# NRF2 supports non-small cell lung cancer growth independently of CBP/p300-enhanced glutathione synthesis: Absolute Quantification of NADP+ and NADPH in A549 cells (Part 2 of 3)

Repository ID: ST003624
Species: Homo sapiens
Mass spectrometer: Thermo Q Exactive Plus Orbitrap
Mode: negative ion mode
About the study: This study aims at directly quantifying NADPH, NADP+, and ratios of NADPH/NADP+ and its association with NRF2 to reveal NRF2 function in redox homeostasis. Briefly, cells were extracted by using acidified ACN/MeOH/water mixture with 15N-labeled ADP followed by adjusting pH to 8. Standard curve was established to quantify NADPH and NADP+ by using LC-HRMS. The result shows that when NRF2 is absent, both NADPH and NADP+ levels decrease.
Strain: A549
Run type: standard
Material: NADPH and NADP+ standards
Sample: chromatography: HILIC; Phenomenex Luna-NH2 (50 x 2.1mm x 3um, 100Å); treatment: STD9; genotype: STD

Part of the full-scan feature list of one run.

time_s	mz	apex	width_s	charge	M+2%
661	76.970	2.9e5	7	-	-
662	172.965	5.9e4	4	-	-
663	61.988	1.0e6	3	-	-
663	117.020	6.6e4	117	-	-
663	216.979	3.2e4	2	-	-
663	173.962	3.1e4	5	-	-
663	156.944	1.0e6	3	-	-
663	61.021	6.2e4	1	-	-
664	73.030	4.4e5	3	-	-
664	175.043	1.1e6	16	-	-
665	156.944	1.2e6	2	-	-
665	94.981	1.2e6	2	-	-
665	172.951	8.1e4	8	-	-
665	116.929	3.5e5	6	-	-
666	117.929	5.0e4	5	-	-
666	172.966	7.5e4	7	-	-
667	155.002	4.0e5	20	-	-
667	141.013	3.2e5	6	-	-
667	155.947	1.5e6	1	-	-
667	61.988	1.3e6	4	-	-
667	156.057	4.4e5	28	-	-
667	143.021	3.3e5	8	-	-
669	172.950	8.2e4	14	-	-
669	94.981	1.2e6	9	-	-
669	76.970	3.5e5	2	-	-
670	156.057	6.0e5	2	-	-
670	61.988	1.4e6	1	-	-
670	73.030	4.8e5	9	-	-
670	156.944	1.0e6	3	-	-
670	76.970	3.6e5	12	-	-
670	99.007	2.7e5	6	-	-
671	61.988	1.5e6	4	-	-
671	141.012	3.7e5	18	-	-
671	172.096	4.6e4	4	-	-
671	172.969	2.6e4	5	-	-
672	143.021	3.6e5	7	-	-
673	173.962	3.2e4	12	-	-
673	156.057	1.0e6	3	-	-
673	154.942	1.3e5	18	-	-
673	141.000	2.8e4	5	-	-
